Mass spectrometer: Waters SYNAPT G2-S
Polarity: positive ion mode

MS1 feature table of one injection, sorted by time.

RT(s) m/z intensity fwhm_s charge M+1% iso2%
19 192.9342 4.7e3 25 - - -
19 402.7768 3.8e3 12 - - -
19 348.8574 1.5e3 17 - - -
19 220.8900 1.3e3 20 - - -
19 297.8350 9.9e2 24 - - -
24 118.9212 1.1e3 24 - - -
27 272.8623 1.0e3 46 - - -
27 336.8681 9.0e2 24 - - -
27 161.9812 7.0e2 20 - - -
32 320.8157 1.7e3 46 - - -
32 320.7924 1.4e3 24 - - -
32 342.7988 9.1e2 29 - - -
36 186.9004 4.7e3 17 - - -
36 248.8635 4.4e3 29 - - -
36 376.8199 4.4e3 12 - - -
36 202.8952 3.8e3 17 - - -
36 448.7497 3.5e3 12 - - -
36 360.8477 3.2e3 41 - - -
36 228.8967 2.8e3 36 - - -
36 382.7860 2.6e3 20 - - -
36 103.9562 2.5e3 45 - - -
36 156.8905 2.2e3 17 - - -
36 444.8077 2.0e3 34 - - -
36 234.8848 2.0e3 12 - - -
36 290.9233 1.7e3 16 - - -
36 318.8267 1.7e3 46 - - -
36 386.7803 1.4e3 17 - - -
36 244.9175 1.4e3 36 - - -
36 304.8433 1.3e3 49 - - -
36 316.7970 1.2e3 16 - - -
36 404.7684 1.0e3 29 - - -
36 314.8501 9.6e2 41 - - -
36 438.7949 8.7e2 29 - - -
36 410.7828 8.5e2 24 - - -
36 308.8371 8.1e2 44 - - -
36 248.9426 7.2e2 20 - - -
36 264.8983 6.1e2 44 - - -
36 363.7893 6.0e2 20 - - -
39 144.9828 1.7e3 41 - - -
39 105.9545 1.2e3 49 - - -
39 168.9206 9.4e2 41 - - -
39 346.8196 7.6e2 16 - - -
44 365.1052 5.1e3 21 - - -
44 408.7941 8.4e2 37 - - -
48 136.0620 3.3e3 17 - - -
48 304.8940 1.6e3 41 - - -
48 364.8217 5.9e2 29 - - -
53 194.1184 4.9e3 21 - - -
53 211.0952 4.7e3 17 - - -
53 472.7648 3.8e3 24 - - -
53 197.0790 3.7e3 14 - - -
53 239.0890 3.2e3 17 - - -
53 187.1242 2.7e3 12 - - -
53 174.1283 2.5e3 22 - - -
53 223.0946 2.3e3 25 - - -
53 108.0815 2.3e3 17 - - -
53 181.0848 2.1e3 61 - - -
53 209.0792 1.9e3 24 - - -
53 301.1402 1.8e3 17 - - -
53 139.0754 1.7e3 17 - - -
56 157.0843 3.3e3 37 - - -
56 226.9004 2.3e3 90 - - -
56 218.9345 1.1e3 78 - - -
56 262.9594 1.0e3 37 - - -
56 264.8542 1.0e3 33 - - -
56 306.8757 8.8e2 37 - - -
56 326.8245 7.9e2 37 - - -
56 167.0696 5.3e2 37 - - -
56 352.8336 5.2e2 25 - - -
56 137.0600 5.0e2 42 - - -
56 189.0509 3.6e2 34 - - -
61 164.9305 2.9e3 46 - - -
61 204.9195 1.1e3 29 - - -
61 316.8711 1.1e3 115 - - -
61 356.8558 9.0e2 45 - - -
61 378.8402 8.8e2 106 - - -
61 396.8448 5.9e2 42 - - -
61 392.9164 5.1e2 29 - - -
65 302.8883 1.6e3 53 - - -
65 226.9520 1.5e3 115 - - -
65 248.8827 9.6e2 89 - - -
65 394.8134 9.5e2 25 - - -
65 384.8553 6.6e2 64 - - -
68 360.9792 1.4e3 37 - - -
68 288.8712 1.4e3 78 - - -
68 294.8875 1.2e3 78 - - -
68 169.0176 7.1e2 82 - - -
68 229.8943 6.4e2 89 - - -
68 318.8990 5.9e2 37 - - -
68 611.1839 5.2e2 52 - - -
68 424.8428 4.9e2 45 - - -
68 324.9278 4.8e2 25 - - -
68 172.1532 4.7e2 25 - - -
73 296.9227 9.2e2 57 - - -
73 338.8892 7.1e2 44 - - -
73 350.8685 7.1e2 65 - - -
73 216.9408 5.3e2 89 - - -
76 163.0350 2.0e3 37 - - -
76 292.9922 1.6e3 29 - - -
76 286.9755 1.5e3 29 - - -
